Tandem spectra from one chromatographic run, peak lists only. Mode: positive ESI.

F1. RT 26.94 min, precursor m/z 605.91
299.42  203; 306.38  188; 313.35  254; 321.24  281; 327.37  550; 335.32  765; 336.38  209; 341.31  367; 349.31  1000; 363.48  169; 469.48  210; 568.36  159; 587.46  274; 593.50  259

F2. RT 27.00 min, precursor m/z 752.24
413.31  696; 414.31  192; 435.22  126; 591.28  714; 592.29  129; 663.37  606; 683.39  271; 684.40  1000; 685.41  381; 733.73  678; 734.74  504; 735.79  317; 750.01  153; 750.59  121

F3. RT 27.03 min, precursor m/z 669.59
360.37  176; 569.52  199; 597.37  179; 601.42  196; 625.39  1000; 626.38  453; 627.33  737; 632.40  147; 639.29  236; 649.32  165; 650.67  671; 651.75  771; 652.16  180; 652.94  230

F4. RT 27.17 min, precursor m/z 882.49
577.50  164; 597.55  544; 597.77  60; 598.51  130; 599.55  949; 600.56  330; 601.58  297; 602.54  75; 603.56  134; 625.58  1000; 626.56  315; 627.56  138; 869.30  68; 873.27  79

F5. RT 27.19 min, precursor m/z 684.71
413.25  27; 485.28  95; 486.31  23; 569.32  29; 611.29  42; 612.33  24; 641.39  1000; 641.66  109; 642.33  303; 642.56  39; 643.35  54

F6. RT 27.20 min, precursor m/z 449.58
259.15  52; 337.30  1000; 338.37  432; 339.27  99; 356.33  66; 359.22  53; 360.35  80; 377.26  47; 380.11  65; 381.36  294; 382.29  94; 384.14  54; 395.39  59; 403.18  75

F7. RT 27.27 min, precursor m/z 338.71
149.49  52; 163.42  48; 191.37  65; 226.44  50; 240.35  54; 254.44  51; 268.38  63; 282.36  61; 303.38  932; 303.66  111; 304.34  195; 321.38  1000; 321.65  86; 322.40  198

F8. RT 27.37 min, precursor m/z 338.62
135.57  45; 149.49  54; 163.49  49; 191.38  53; 219.33  41; 240.33  40; 268.35  47; 282.43  54; 303.39  900; 303.69  58; 304.37  188; 321.36  1000; 321.68  60; 322.34  186

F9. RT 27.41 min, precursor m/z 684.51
413.25  37; 485.26  114; 486.25  21; 569.32  35; 611.37  38; 612.33  24; 641.40  1000; 641.67  48; 642.35  385; 643.36  75; 666.70  31

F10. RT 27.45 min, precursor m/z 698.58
360.39  1000; 361.39  239; 362.39  25; 528.29  41; 529.30  26; 631.61  287; 641.51  22; 657.36  33; 674.88  23; 675.62  21; 678.72  26; 680.82  33; 681.65  26

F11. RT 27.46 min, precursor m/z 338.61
135.52  39; 149.48  40; 163.40  42; 177.39  50; 191.42  44; 205.39  70; 233.43  41; 240.30  39; 268.36  48; 303.40  896; 304.34  189; 321.39  1000; 321.71  55; 322.37  199

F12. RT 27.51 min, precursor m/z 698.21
311.39  42; 360.40  1000; 360.71  72; 361.41  222; 528.29  41; 529.32  38; 625.36  28; 631.56  258; 657.36  69; 675.57  27; 679.50  30; 680.72  37; 683.14  29; 691.08  27

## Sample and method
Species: Actinobacteria
Mass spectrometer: amaZon ETD
Preparation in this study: 1 L cultures in IPS-2 medium extracted with EtOAc or BuOH; 100 ug analysed by LC-MS/MS on amaZon ETD ion trap.
Medium: IPS-2
Method: amaZon ETD ion trap
Strain: CNQ027
Extract: ethyl acetate
Title: actinomycete CNQ796, CNQ027, CNP993, CNP994, CNT335, CNX449, CNX657 extracts
MassIVE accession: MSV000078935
